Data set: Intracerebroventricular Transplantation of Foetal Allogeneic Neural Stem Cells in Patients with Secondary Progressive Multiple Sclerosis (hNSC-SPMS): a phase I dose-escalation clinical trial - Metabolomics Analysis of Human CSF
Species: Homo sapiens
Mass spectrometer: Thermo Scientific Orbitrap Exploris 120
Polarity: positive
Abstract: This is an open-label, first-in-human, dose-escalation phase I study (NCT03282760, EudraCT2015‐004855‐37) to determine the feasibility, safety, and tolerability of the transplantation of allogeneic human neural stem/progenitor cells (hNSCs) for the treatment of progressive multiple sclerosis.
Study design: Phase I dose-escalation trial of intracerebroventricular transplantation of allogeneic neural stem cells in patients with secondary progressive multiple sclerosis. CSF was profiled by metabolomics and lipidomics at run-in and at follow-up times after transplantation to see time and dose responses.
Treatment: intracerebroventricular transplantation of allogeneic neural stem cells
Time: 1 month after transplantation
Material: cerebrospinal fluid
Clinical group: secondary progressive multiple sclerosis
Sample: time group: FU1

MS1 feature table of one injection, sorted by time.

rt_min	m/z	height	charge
1.06	203.9716	9.4e4	-
1.06	257.1132	4.7e4	-
1.06	129.0660	1.0e5	-
1.07	391.0912	9.8e4	-
1.07	221.9821	8.8e4	-
1.07	283.2632	1.7e5	-
1.07	168.0631	1.2e5	-
1.07	146.0812	9.9e4	-
1.07	466.1272	4.7e4	-
1.07	173.0784	5.6e4	-
1.07	101.0103	4.3e4	-
1.08	99.5313	1.3e5	-
1.08	153.0659	1.2e5	-
1.08	218.1387	6.3e4	-
1.08	100.5129	4.3e4	-
1.09	90.0085	7.0e4	-
1.09	167.0554	1.7e5	-
1.09	271.0925	3.9e4	-
1.11	194.9406	4.0e4	-
1.12	149.0449	1.0e5	-
1.12	110.5218	4.6e4	-
1.12	233.9834	6.7e4	-
1.12	233.9798	6.7e4	-
1.12	250.0506	5.6e4	-
1.12	82.5372	7.1e5	-
1.12	81.5206	3.8e5	-
1.12	209.9641	1.4e5	-
1.12	234.9769	4.5e4	-
1.13	250.9907	1.1e5	-
1.13	78.9990	5.4e4	-
1.13	112.5198	4.9e4	-
1.13	184.4854	4.7e4	-
1.13	235.2057	4.4e4	-
1.13	217.9566	3.4e5	-
1.13	204.9852	1.6e5	-
1.13	99.0138	1.3e5	-
1.13	207.9723	8.0e4	-
1.13	113.5281	5.1e4	-
1.13	230.9883	4.9e4	-
1.13	222.9958	4.4e4	-
1.14	116.0528	2.4e5	-
1.14	189.9617	1.2e5	-
1.14	282.2791	7.2e4	-
1.14	194.0424	6.1e4	-
1.14	235.9672	4.3e4	-
1.14	204.0267	1.2e5	-
1.14	83.0375	8.0e4	-
1.14	230.9848	7.3e4	-
1.14	176.0318	5.1e4	-
1.14	102.5530	4.5e4	-
1.15	157.9885	5.8e4	-
1.16	119.5280	8.7e4	-
1.16	630.1920	4.7e4	-
1.16	90.0085	7.3e4	-
1.16	344.2149	6.2e4	-
1.17	99.0139	1.6e5	-
1.17	702.2140	4.5e4	-
1.17	100.0113	7.1e5	-
1.18	91.0060	2.0e5	-
1.18	480.1573	7.6e4	-
1.20	265.2526	4.3e4	-
1.20	110.5219	6.2e4	-
1.21	556.1726	4.4e4	1
1.21	284.2949	4.0e4	-
1.22	216.0689	1.2e5	-
1.23	266.8836	3.3e5	-
1.23	259.4019	1.3e5	-
1.23	291.3780	1.1e5	-
1.23	264.3808	8.6e4	-
1.23	265.8858	7.6e4	-
1.23	148.9770	5.6e5	-
1.23	130.9665	5.3e5	-
1.23	114.9717	2.9e5	-
1.23	255.3755	2.7e5	-
1.23	244.9981	1.1e5	-
1.23	252.8861	1.0e5	-
1.23	155.0028	9.5e4	-
1.23	261.8913	8.9e4	-
1.23	246.3701	8.1e4	-
1.23	217.0032	7.4e4	-
1.23	270.9099	7.2e4	-
1.23	254.3779	7.2e4	-
1.23	96.9611	5.6e4	-
1.23	258.8865	4.3e4	-
1.23	175.9766	4.0e4	-
1.24	467.8014	8.2e4	-
1.24	169.9976	4.2e4	-
1.24	165.9829	3.9e4	-
1.25	143.0396	9.3e4	-
1.25	88.0232	4.7e4	-
1.25	100.5129	4.7e4	-
1.25	167.9985	4.1e4	-
1.25	189.9590	3.9e4	-
1.25	283.1904	3.8e4	-
1.25	241.2162	3.7e4	-
1.26	373.1045	4.0e4	-
1.27	110.5218	5.3e4	-
1.27	369.3516	6.8e4	-
1.28	89.0084	1.3e5	-
1.29	87.0041	1.5e5	-
1.30	110.5218	5.0e4	-
1.30	158.0029	3.8e5	-
1.30	108.5177	1.2e5	-
1.31	130.9046	3.9e4	-
1.31	99.0139	1.4e5	-
1.31	91.0274	5.4e4	-
1.31	91.0087	3.9e4	-
1.32	131.9744	1.1e5	-
1.32	110.5417	4.7e4	-
1.33	110.0602	4.3e4	-
1.33	71.0290	7.0e4	-
1.34	91.0276	6.1e4	-
1.34	256.2635	1.2e5	-
1.34	90.0085	8.0e4	-
1.34	281.2475	8.2e4	-
1.34	110.5218	5.8e4	-
1.35	367.1500	1.2e5	1
1.36	298.0815	6.8e4	-
1.36	99.0139	1.2e5	-
1.37	79.0179	2.7e5	-
1.37	262.0921	4.3e4	-
1.38	87.0806	2.4e5	-
1.38	84.0809	1.4e5	-
1.38	101.0963	1.4e5	-
1.39	130.0080	8.5e4	-
1.39	148.0185	5.4e4	-
1.39	745.1544	3.9e4	-
1.40	90.0084	7.8e4	-
1.40	145.0353	4.0e4	-
1.41	176.0134	9.3e4	-
1.41	101.5089	1.2e5	-
1.42	182.9851	3.4e5	1
1.42	264.3809	6.2e4	-
1.42	143.9590	5.0e4	-
1.42	163.9402	4.8e4	-
1.42	112.9670	3.8e4	-
1.42	125.9864	7.5e4	-
1.42	159.0651	3.8e4	-
1.43	90.0084	6.2e4	-
1.43	110.5219	5.3e4	-
1.43	121.0843	5.0e4	-
1.43	128.9712	3.8e4	-
1.43	88.0043	5.2e4	-
1.43	101.0599	5.0e4	-
1.43	281.0511	4.1e4	-
1.44	73.5318	1.4e5	-
1.45	117.9347	4.7e4	-
1.45	119.0857	4.5e5	-
1.45	135.0805	4.7e4	-
1.46	99.0138	1.4e5	-
1.46	131.9037	4.7e4	-
1.46	120.0809	6.3e5	-
1.46	117.0548	1.1e5	-
1.47	149.0597	3.9e4	-
1.48	100.0141	1.3e5	-
1.49	184.9855	2.5e5	-
1.49	114.0735	1.3e5	-
1.49	100.0759	4.7e5	-
1.49	299.2581	1.8e5	-
1.49	70.0125	1.5e5	-
1.49	149.9530	1.1e5	-
1.49	88.0758	6.0e4	-
1.49	128.9044	4.5e4	-
1.50	299.0792	5.0e4	-
1.50	254.9492	4.3e4	-
1.50	167.9634	4.2e4	-
1.50	90.0085	7.2e4	-
1.51	154.9668	5.8e4	-
1.51	184.4854	4.4e4	-
1.51	237.2213	7.3e4	-
1.52	362.2255	5.4e4	-
1.52	120.0890	4.8e4	-
1.52	239.2369	9.1e4	-
1.53	128.0707	1.2e5	-
1.53	151.9497	6.4e4	-
1.53	182.9617	4.5e4	-
1.53	200.9723	2.0e5	-
1.55	99.0139	1.3e5	-
1.55	110.5219	5.8e4	-
1.55	153.9485	5.2e4	-
1.57	83.5359	8.9e4	-
1.57	101.0118	5.4e4	-
1.58	255.2319	1.9e5	-
1.59	441.1886	4.0e4	-
1.59	299.0618	9.8e4	-
1.60	284.2665	3.8e4	-
1.62	103.0392	1.7e5	-
1.63	170.0964	1.3e5	1
1.63	109.5155	5.4e4	-
1.63	293.8550	4.8e4	-
1.64	186.9809	1.0e5	-
1.64	236.9387	8.0e4	-
1.64	177.9671	7.4e4	-
1.64	252.8861	6.9e4	-
1.64	291.3781	6.6e4	-
1.64	174.9765	5.7e4	-
1.64	254.3779	5.6e4	-
1.64	110.5219	4.4e4	-
1.66	99.0139	1.5e5	-
1.67	129.0547	6.3e4	-
1.68	187.9595	6.3e4	-
1.69	110.5218	4.4e4	-
1.70	215.0162	3.7e4	-
1.70	115.0391	1.0e5	-
1.72	194.1176	1.4e5	-
1.73	269.1384	7.9e4	-
1.73	110.5218	5.1e4	-
1.74	247.1665	1.3e5	-
1.74	252.0727	2.2e5	-
1.74	406.0969	9.6e4	-
1.74	173.0784	8.3e4	-
1.75	220.1179	8.0e4	-
1.75	156.0421	4.3e4	-
1.75	99.0138	1.2e5	-
1.75	174.1277	6.7e4	-
1.76	232.1543	2.2e5	1
1.76	166.0862	1.0e5	-
1.76	182.0753	5.4e4	-
1.76	217.1046	2.3e5	-
1.76	173.1284	2.2e5	-
1.76	195.1227	8.1e4	-
1.76	210.1125	4.6e4	-
1.77	413.1416	4.3e5	-
1.77	174.1125	6.9e4	-
1.77	229.1546	6.7e4	-
1.77	157.0836	2.5e5	-
1.77	247.1289	2.0e5	-
1.77	136.1121	1.6e5	-
1.77	121.9663	1.0e5	-
1.77	192.9762	6.2e4	-
1.77	123.9645	4.9e4	-
1.78	261.1309	2.7e5	-
1.78	146.1176	1.1e5	-
1.78	100.1123	4.9e4	-
1.78	152.1070	2.8e5	-
1.78	239.1490	2.1e5	-
1.78	880.2685	1.5e5	-
1.78	146.0601	9.6e4	-
1.78	176.0739	5.1e4	-
1.79	261.1444	3.3e5	-
1.79	316.2118	3.2e5	-
1.79	300.1984	1.3e5	-
1.79	194.9751	5.0e4	-
1.79	173.0808	4.7e4	-
1.79	411.0937	4.3e4	-
1.79	486.1127	4.0e4	-
1.79	181.0720	7.0e5	-
1.79	113.9638	4.1e5	-
1.79	195.1128	3.0e5	-
1.79	305.1571	2.1e5	-
1.79	244.1544	1.8e5	-
1.79	115.9643	1.7e5	-
1.79	209.1648	1.2e5	-
1.79	115.0755	9.8e4	-
1.79	112.5197	9.3e4	-
1.79	283.1751	8.8e4	-
1.79	83.0605	6.0e4	-
1.79	178.9907	4.8e4	-
1.79	174.0292	4.7e4	-
1.79	229.1367	4.5e4	-
1.79	139.9880	4.5e4	-
1.79	273.8932	4.2e4	-
1.79	155.1067	3.8e4	-
1.79	292.3757	6.8e5	-
1.79	156.9660	2.9e5	-
1.79	283.3703	1.9e5	-
1.79	137.9876	1.8e5	-
1.79	295.1289	1.8e5	-
1.79	255.3755	1.7e5	-
1.79	197.1285	1.6e5	-
1.79	158.0964	1.4e5	-
1.79	203.0855	1.3e5	-
1.79	156.9907	1.3e5	-
1.79	259.0138	1.1e5	-
1.79	159.9618	1.0e5	-
1.79	325.3472	9.0e4	-
1.79	252.8860	8.8e4	-
1.79	261.8913	8.1e4	-
1.79	117.9597	7.8e4	-
1.79	246.3700	7.6e4	-
1.79	327.2014	5.9e4	-
1.79	570.7127	5.4e4	-
1.79	150.4568	5.2e4	-
1.79	254.3778	4.9e4	-
1.79	169.0184	4.5e4	-
1.79	201.0083	4.2e4	-
1.79	146.9614	3.7e4	-
1.79	141.0911	3.7e4	-
1.80	266.8835	5.9e5	-
1.80	275.8888	4.6e5	-
1.80	303.9993	4.4e5	-
1.80	170.4693	2.9e5	-
1.80	270.9099	2.3e5	-
1.80	259.4018	2.1e5	-
1.80	291.3780	1.8e5	-
1.80	113.0169	1.7e5	-
1.80	227.9828	1.7e5	-
1.80	148.9584	1.7e5	-
1.80	302.8860	1.5e5	-
1.80	349.1833	1.4e5	-
1.80	344.2279	1.4e5	-
1.80	265.8859	1.3e5	-
1.80	169.9773	1.2e5	-
1.80	292.8768	1.1e5	-
1.80	150.4579	9.1e4	-
1.80	304.3849	8.5e4	-
1.80	250.3964	7.7e4	-
1.80	227.1251	6.9e4	-
1.80	267.3846	6.8e4	-
1.80	301.8885	6.5e4	-
1.80	258.8865	5.9e4	-
1.80	222.1125	5.9e4	-
1.80	169.0347	5.2e4	-
1.80	112.5183	5.0e4	-
1.80	217.9984	5.0e4	-
1.80	213.0758	5.0e4	-
1.80	205.9619	4.9e4	-
1.80	147.9705	3.9e4	-
1.80	246.1700	5.4e5	-
1.80	183.0992	4.4e5	-
1.80	154.9903	3.0e5	-
1.80	143.1067	1.3e5	-
1.80	197.9924	5.2e4	-
1.80	494.8118	5.1e4	-
1.80	170.0812	4.1e4	-
1.80	269.9121	4.1e4	-
1.80	263.1390	4.0e4	-
1.81	158.1176	6.7e5	-
1.81	180.0995	5.5e5	-
1.81	225.1096	1.0e5	-
1.81	160.0968	6.1e4	-
1.81	785.9247	3.4e5	-
1.81	110.5219	1.1e5	-
1.82	956.3348	2.5e5	1
1.82	892.5130	2.5e5	-
1.82	836.7306	2.4e5	-
1.82	837.9189	2.3e5	1
1.82	954.9075	2.2e5	-
1.82	956.1923	2.1e5	-
1.82	893.8461	2.1e5	1
1.82	892.4463	2.0e5	1
1.82	787.7474	1.9e5	-
1.82	956.6212	1.6e5	1
1.82	787.8072	1.6e5	-
1.82	956.4064	1.6e5	1
1.82	836.9816	1.5e5	1
1.82	893.6472	1.4e5	3
1.82	957.2626	1.1e5	-
1.82	957.6922	1.0e5	-
1.82	894.0444	9.2e4	-
1.82	839.1683	8.6e4	-
1.82	90.5071	4.4e5	-
1.82	91.5048	1.6e5	-
1.82	893.7795	1.3e5	1
1.82	838.0429	9.7e4	-
1.82	957.9039	6.6e4	1
1.83	837.8556	1.2e5	-
1.83	195.0877	5.8e5	-
1.83	114.0915	5.0e5	-
1.83	164.1434	6.9e4	-
1.84	102.0340	4.2e5	-
1.84	459.2567	1.6e5	-
1.84	90.0084	7.9e4	-
1.84	227.9828	7.0e4	-
1.84	829.8229	6.2e4	-
1.84	789.6898	5.3e4	-
1.84	127.0755	4.4e4	-
1.84	163.0390	4.5e5	-
1.84	211.1304	4.1e5	-
1.84	95.0606	3.8e5	-
1.84	215.1253	3.5e5	-
1.84	171.1379	2.8e5	-
1.84	184.1121	1.5e5	-
1.84	189.1485	1.5e5	-
1.84	303.0584	1.2e5	-
1.84	253.1409	1.2e5	-
1.84	239.1754	1.1e5	-
1.84	158.1176	8.4e4	-
1.84	257.1724	7.3e4	-
1.84	269.1383	7.2e4	-
1.84	192.9762	6.9e4	-
1.84	136.0618	5.2e4	-
1.84	341.3050	5.2e4	-
1.84	169.9773	5.1e4	-
1.84	303.2530	4.1e4	-
1.84	127.0391	2.6e5	-
1.84	115.0755	1.2e5	-
1.84	132.1020	7.5e4	-
1.84	143.0340	6.3e4	-
1.84	178.1590	6.3e4	-
1.84	153.1274	5.2e4	-
1.84	201.1117	4.1e4	-
1.85	156.1019	4.7e5	-
1.85	363.2378	4.3e5	1
1.85	99.0138	1.9e5	-
1.85	169.0839	1.8e5	-
1.85	255.1565	1.2e5	-
1.85	283.1877	1.1e5	-
1.85	158.9861	8.0e4	-
1.85	170.1175	7.4e4	-
